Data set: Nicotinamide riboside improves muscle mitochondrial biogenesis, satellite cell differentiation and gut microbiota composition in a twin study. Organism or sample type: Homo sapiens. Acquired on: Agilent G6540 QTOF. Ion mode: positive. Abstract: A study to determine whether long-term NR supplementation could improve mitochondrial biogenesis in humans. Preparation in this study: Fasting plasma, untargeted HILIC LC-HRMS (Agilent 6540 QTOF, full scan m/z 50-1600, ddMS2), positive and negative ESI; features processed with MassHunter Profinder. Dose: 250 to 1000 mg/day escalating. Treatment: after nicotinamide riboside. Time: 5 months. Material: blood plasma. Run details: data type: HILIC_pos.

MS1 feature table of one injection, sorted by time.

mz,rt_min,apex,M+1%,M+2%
116.071,7.34,1.5e3,-,-
115.087,7.34,8.5e2,-,-
183.987,7.34,6.9e2,-,-
227.176,7.35,7.9e2,-,-
312.324,7.35,6.9e2,-,-
62.929,7.35,6.3e2,-,-
209.946,7.35,5.9e2,-,-
105.954,7.36,1.9e3,-,-
316.321,7.36,4.5e2,-,-
226.181,7.37,6.1e2,-,-
336.319,7.37,5.3e2,-,-
282.277,7.37,4.8e2,-,-
328.913,7.37,4.0e2,-,-
148.111,7.38,4.2e2,-,-
388.254,7.38,4.1e2,-,-
172.956,7.39,1.1e3,-,-
212.143,7.39,6.3e2,-,-
413.266,7.39,5.8e2,-,-
407.819,7.39,5.2e2,-,-
199.133,7.40,7.9e2,-,-
180.990,7.40,6.6e2,-,-
355.874,7.40,5.5e2,-,-
103.049,7.40,4.5e2,-,-
203.065,7.41,4.3e2,-,-
287.889,7.42,2.0e3,-,-
271.915,7.42,6.4e2,-,-
137.070,7.42,4.2e2,-,-
261.890,7.43,6.3e2,-,-
246.864,7.43,6.0e2,-,-
229.198,7.43,4.2e2,-,-
243.287,7.44,7.4e2,-,-
97.969,7.44,6.8e2,-,-
185.165,7.44,4.8e2,-,-
64.016,7.45,1.4e3,-,-
302.917,7.45,4.4e2,-,-
131.929,7.45,4.0e2,-,-
600.467,7.47,5.8e2,-,-
90.935,7.48,8.8e2,-,-
271.918,7.48,7.6e2,-,-
147.984,7.48,4.9e2,-,-
226.159,7.49,8.1e2,-,-
195.147,7.49,5.6e2,-,-
453.396,7.49,5.1e2,-,-
193.141,7.50,1.1e3,-,-
199.128,7.50,5.9e2,-,-
658.510,7.50,5.1e2,-,-
251.184,7.51,8.9e2,-,-
181.989,7.51,5.1e2,-,-
178.121,7.51,4.9e2,-,-
208.133,7.52,7.2e2,-,-
140.962,7.52,4.4e2,-,-
226.182,7.53,4.8e2,-,-
229.200,7.53,4.7e2,-,-
227.176,7.54,6.2e2,-,-
302.913,7.54,5.2e2,-,-
378.320,7.54,4.2e2,-,-
239.149,7.55,5.6e2,-,-
92.933,7.57,4.7e2,-,-
313.366,7.57,4.2e2,-,-
571.460,7.58,4.6e2,-,-
110.008,7.59,1.5e3,-,-
255.939,7.59,1.4e3,-,-
565.565,7.59,6.5e2,-,-
316.320,7.59,5.2e2,-,-
195.184,7.59,5.0e2,-,-
112.005,7.59,4.0e2,-,-
350.015,7.60,9.0e2,-,-
435.321,7.60,8.1e2,-,-
168.122,7.60,6.5e2,-,-
223.989,7.60,5.3e2,-,-
123.055,7.60,4.4e2,-,-
266.222,7.61,5.5e2,-,-
556.442,7.63,5.9e2,-,-
350.326,7.64,8.5e2,-,-
584.472,7.64,5.2e2,-,-
210.160,7.64,4.4e2,-,-
428.337,7.64,4.1e2,-,-
171.148,7.65,4.0e2,-,-
333.298,7.65,4.0e2,-,-
496.420,7.66,8.0e2,-,-
340.350,7.66,5.1e2,-,-
322.285,7.66,4.6e2,-,-
351.013,7.68,1.3e3,-,-
212.142,7.68,6.8e2,-,-
924.014,7.68,4.2e2,-,-
272.231,7.69,5.3e2,-,-
158.153,7.70,7.9e2,-,-
707.491,7.71,4.4e2,-,-
168.124,7.72,6.2e2,-,-
239.152,7.72,4.8e2,-,-
174.953,7.73,4.8e2,-,-
374.362,7.73,4.1e2,-,-
229.199,7.74,4.2e2,-,-
547.492,7.75,6.3e2,-,-
336.318,7.75,5.4e2,-,-
145.076,7.75,4.5e2,-,-
212.141,7.77,6.2e2,-,-
308.294,7.77,5.8e2,-,-
413.267,7.79,4.3e2,-,-
227.174,7.80,8.3e2,-,-
658.507,7.81,5.1e2,-,-
184.985,7.82,6.6e2,-,-
195.185,7.82,4.2e2,-,-
547.489,7.83,6.3e2,-,-
284.327,7.83,4.4e2,-,-
225.131,7.84,8.2e2,-,-
256.262,7.84,4.1e2,-,-
312.325,7.85,3.9e2,-,-
287.891,7.86,5.2e2,-,-
237.232,7.86,5.0e2,-,-
243.289,7.86,5.0e2,-,-
103.050,7.86,4.8e2,-,-
149.023,7.87,8.2e2,-,-
266.222,7.87,6.5e2,-,-
287.887,7.87,6.1e2,-,-
174.954,7.87,4.8e2,-,-
114.065,7.87,4.3e2,-,-
84.959,7.87,4.0e2,-,-
160.181,7.88,1.5e3,-,-
239.148,7.88,5.6e2,-,-
183.988,7.88,4.6e2,-,-
165.112,7.88,4.5e2,-,-
181.171,7.88,4.2e2,-,-
156.113,7.89,5.3e2,-,-
395.359,7.90,4.4e2,-,-
129.102,7.91,7.8e2,-,-
135.043,7.91,4.3e2,-,-
288.290,7.92,1.3e3,-,-
212.144,7.92,5.8e2,-,-
384.345,7.93,7.6e2,-,-
229.199,7.93,5.2e2,-,-
218.976,7.94,1.0e3,-,-
284.915,7.94,9.2e2,-,-
484.804,7.94,8.2e2,-,-
381.875,7.94,8.2e2,-,-
675.675,7.94,7.4e2,-,-
199.131,7.94,7.4e2,-,-
542.795,7.94,7.3e2,-,-
147.983,7.94,6.5e2,-,-
387.837,7.94,5.7e2,-,-
755.624,7.94,5.2e2,-,-
563.730,7.94,4.8e2,-,-
419.316,7.94,4.6e2,-,-
59.060,7.94,4.2e2,-,-
452.855,7.94,4.0e2,-,-
325.199,7.94,4.0e2,-,-
366.910,7.95,1.3e3,-,-
276.196,7.95,8.4e2,-,-
468.832,7.95,6.5e2,-,-
558.767,7.95,6.4e2,-,-
754.619,7.95,6.0e2,-,-
565.569,7.95,5.6e2,-,-
125.071,7.95,4.2e2,-,-
292.943,7.96,9.2e2,-,-
122.054,7.96,6.7e2,-,-
256.263,7.96,5.0e2,-,-
236.945,7.96,4.4e2,-,-
177.948,7.96,4.2e2,-,-
234.947,7.97,1.8e3,-,-
226.180,7.97,6.6e2,-,-
313.871,7.97,6.3e2,-,-
386.833,7.97,6.1e2,-,-
114.056,7.97,4.8e2,-,-
62.929,7.97,4.5e2,-,-
284.331,7.98,4.0e2,-,-
437.345,8.00,6.4e2,-,-
334.870,8.00,5.4e2,-,-
584.471,8.01,4.8e2,-,-
380.336,8.02,8.3e2,-,-
435.322,8.02,7.7e2,-,-
313.366,8.02,5.4e2,-,-
166.121,8.02,4.6e2,-,-
615.484,8.02,4.4e2,-,-
394.165,8.03,8.0e2,-,-
239.151,8.03,4.8e2,-,-
225.132,8.04,6.4e2,-,-
565.566,8.04,4.8e2,-,-
198.159,8.05,4.9e2,-,-
336.322,8.06,7.8e2,-,-
316.322,8.06,5.0e2,-,-
111.056,8.06,4.2e2,-,-
227.156,8.07,5.8e2,-,-
540.446,8.07,5.2e2,-,-
556.441,8.08,7.6e2,-,-
152.118,8.08,6.8e2,-,-
425.364,8.08,5.4e2,-,-
271.917,8.10,1.4e3,-,-
227.175,8.10,5.8e2,-,-
251.185,8.10,5.3e2,-,-
84.959,8.12,1.5e3,-,-
226.158,8.12,5.8e2,-,-
245.917,8.12,4.7e2,-,-
412.861,8.12,4.4e2,-,-
391.858,8.12,4.0e2,-,-
64.016,8.13,1.9e3,-,-
344.875,8.13,1.9e3,-,-
318.877,8.13,1.3e3,-,-
359.902,8.13,1.3e3,-,-
578.792,8.13,7.8e2,-,-
296.970,8.13,5.8e2,-,-
105.041,8.13,5.3e2,-,-
552.796,8.13,5.3e2,-,-
385.902,8.14,1.6e3,-,-
474.833,8.14,1.3e3,-,-
188.918,8.14,5.8e2,-,-
427.888,8.14,4.9e2,-,-
490.811,8.14,4.8e2,-,-
448.834,8.15,1.5e3,-,-
323.931,8.15,7.6e2,-,-
378.321,8.15,4.7e2,-,-
162.126,8.15,4.6e2,-,-
464.807,8.16,7.4e2,-,-
360.847,8.16,6.7e2,-,-
375.874,8.17,7.2e2,-,-
413.265,8.17,6.7e2,-,-
282.906,8.18,9.4e2,-,-
237.230,8.18,4.2e2,-,-
364.341,8.19,6.1e2,-,-
279.159,8.19,5.8e2,-,-
395.356,8.21,4.8e2,-,-
438.806,8.21,4.3e2,-,-
428.383,8.21,4.0e2,-,-
427.890,8.21,4.0e2,-,-
322.287,8.23,4.0e2,-,-
380.336,8.24,8.0e2,-,-
230.890,8.25,7.6e2,-,-
308.292,8.25,5.7e2,-,-
199.141,8.26,5.3e2,-,-
214.252,8.26,4.4e2,-,-
453.397,8.28,5.5e2,-,-
92.933,8.28,4.0e2,-,-
239.965,8.28,4.0e2,-,-
708.508,8.29,6.1e2,-,-
237.233,8.29,4.7e2,-,-
227.154,8.29,4.2e2,-,-
284.331,8.29,4.1e2,-,-
166.121,8.29,4.0e2,-,-
437.343,8.30,5.1e2,-,-
375.878,8.30,4.3e2,-,-
284.295,8.31,8.8e2,-,-
323.934,8.31,5.3e2,-,-
139.122,8.32,1.3e3,-,-
496.421,8.32,6.8e2,-,-
340.351,8.32,4.4e2,-,-
428.335,8.32,4.0e2,-,-
336.317,8.34,6.4e2,-,-
210.158,8.34,4.0e2,-,-
424.366,8.35,7.6e2,-,-
468.389,8.35,6.9e2,-,-
243.287,8.35,4.9e2,-,-
413.268,8.35,4.1e2,-,-
227.177,8.36,5.6e2,-,-
203.064,8.36,4.5e2,-,-
497.425,8.36,4.4e2,-,-
600.469,8.37,5.2e2,-,-
123.054,8.37,4.3e2,-,-
318.876,8.38,5.7e2,-,-
519.933,8.39,1.0e3,-,-
756.954,8.39,9.2e2,-,-
424.987,8.39,8.0e2,-,-
244.191,8.39,7.6e2,-,-
754.619,8.39,6.4e2,-,-
587.910,8.39,5.7e2,-,-
142.098,8.39,5.4e2,-,-
679.508,8.39,4.7e2,-,-
462.933,8.40,1.1e3,-,-
428.339,8.40,4.8e2,-,-
313.369,8.41,4.2e2,-,-
165.111,8.43,6.6e2,-,-
282.905,8.44,6.7e2,-,-
437.347,8.44,5.4e2,-,-
178.122,8.44,5.4e2,-,-
336.325,8.45,4.8e2,-,-
168.124,8.46,1.0e3,-,-
336.319,8.48,5.8e2,-,-
401.875,8.48,5.7e2,-,-
251.185,8.48,4.8e2,-,-
300.200,8.48,4.7e2,-,-
210.162,8.48,4.1e2,-,-
171.150,8.49,4.8e2,-,-
298.877,8.50,5.1e2,-,-
395.356,8.51,5.5e2,-,-
384.405,8.51,4.9e2,-,-
556.443,8.51,4.7e2,-,-
658.509,8.52,5.3e2,-,-
213.105,8.53,4.3e2,-,-
794.650,8.53,4.2e2,-,-
136.112,8.54,9.7e2,-,-
468.389,8.54,8.0e2,-,-
322.288,8.55,4.8e2,-,-
279.160,8.56,6.9e2,-,-
168.120,8.56,6.3e2,-,-
226.182,8.56,5.2e2,-,-
708.508,8.56,5.0e2,-,-
425.363,8.56,4.1e2,-,-
565.567,8.57,5.9e2,-,-
628.500,8.57,4.2e2,-,-
308.293,8.58,5.0e2,-,-
382.379,8.59,1.2e3,-,-
313.364,8.59,6.1e2,-,-
243.287,8.59,5.3e2,-,-
584.471,8.59,5.1e2,-,-
143.118,8.59,5.0e2,-,-
199.131,8.60,5.8e2,-,-
261.888,8.63,4.8e2,-,-
218.977,8.63,4.6e2,-,-
374.360,8.63,4.0e2,-,-
239.150,8.64,6.1e2,-,-
122.054,8.68,7.5e2,-,-
227.174,8.68,7.2e2,-,-
439.383,8.68,5.2e2,-,-
125.071,8.68,4.7e2,-,-
391.846,8.68,4.4e2,-,-
380.337,8.69,6.5e2,-,-
318.882,8.69,4.8e2,-,-
369.384,8.69,4.8e2,-,-
336.320,8.70,5.1e2,-,-
266.221,8.70,4.1e2,-,-
350.326,8.71,7.2e2,-,-
452.390,8.71,5.6e2,-,-
384.401,8.71,5.5e2,-,-
208.135,8.72,6.5e2,-,-
203.063,8.72,5.7e2,-,-
251.186,8.73,4.7e2,-,-
483.408,8.73,4.5e2,-,-
556.443,8.74,4.2e2,-,-
157.169,8.75,7.0e2,-,-
145.985,8.76,8.7e2,-,-
151.035,8.76,7.2e2,-,-
237.230,8.76,4.8e2,-,-
227.173,8.77,6.7e2,-,-
165.112,8.77,5.7e2,-,-
401.872,8.77,5.2e2,-,-
316.322,8.78,4.4e2,-,-
256.263,8.78,4.1e2,-,-
452.395,8.79,6.1e2,-,-
112.039,8.80,5.9e2,-,-
298.877,8.80,4.5e2,-,-
230.890,8.81,8.6e2,-,-
237.234,8.81,5.5e2,-,-
129.102,8.81,4.6e2,-,-
336.323,8.82,5.4e2,-,-
195.186,8.82,4.7e2,-,-
152.947,8.84,5.8e2,-,-
225.130,8.84,5.7e2,-,-
199.133,8.85,6.1e2,-,-
359.899,8.85,5.2e2,-,-
312.363,8.86,2.1e3,-,-
227.175,8.86,6.0e2,-,-
323.931,8.87,6.2e2,-,-
276.196,8.88,7.2e2,-,-
540.447,8.88,6.0e2,-,-
393.297,8.88,4.1e2,-,-
334.847,8.89,4.0e2,-,-
235.001,8.90,1.4e3,-,-
708.509,8.90,6.2e2,-,-
195.185,8.90,5.6e2,-,-
424.364,8.92,8.1e2,-,-
318.879,8.92,6.3e2,-,-
428.336,8.92,5.2e2,-,-
166.121,8.93,4.0e2,-,-
408.364,8.94,5.9e2,-,-
239.148,8.95,5.3e2,-,-
212.143,8.96,5.7e2,-,-
226.158,8.97,7.0e2,-,-
168.016,8.99,4.2e2,-,-
165.112,9.00,5.6e2,-,-
565.563,9.00,4.8e2,-,-
193.972,9.01,5.9e2,-,-
229.199,9.01,4.7e2,-,-
340.351,9.01,4.0e2,-,-
103.050,9.02,5.9e2,-,-
251.184,9.05,5.4e2,-,-
336.318,9.05,5.3e2,-,-
226.159,9.07,4.5e2,-,-
193.142,9.08,9.8e2,-,-
428.338,9.08,6.0e2,-,-
129.102,9.09,6.1e2,-,-
325.200,9.09,5.5e2,-,-
137.070,9.09,4.8e2,-,-
237.170,9.09,4.0e2,-,-
112.039,9.10,4.6e2,-,-
350.329,9.11,7.5e2,-,-
364.338,9.11,4.9e2,-,-
266.223,9.12,4.6e2,-,-
239.149,9.13,4.8e2,-,-
439.381,9.13,4.5e2,-,-
218.983,9.14,6.6e2,-,-
393.290,9.15,4.4e2,-,-
556.441,9.16,6.8e2,-,-
203.064,9.16,5.8e2,-,-
147.983,9.18,4.1e2,-,-
339.903,9.19,4.7e2,-,-
227.174,9.20,6.2e2,-,-
122.053,9.20,5.8e2,-,-
380.335,9.20,5.6e2,-,-
287.887,9.20,4.9e2,-,-
143.117,9.22,6.2e2,-,-
359.902,9.22,4.2e2,-,-
229.199,9.23,7.0e2,-,-
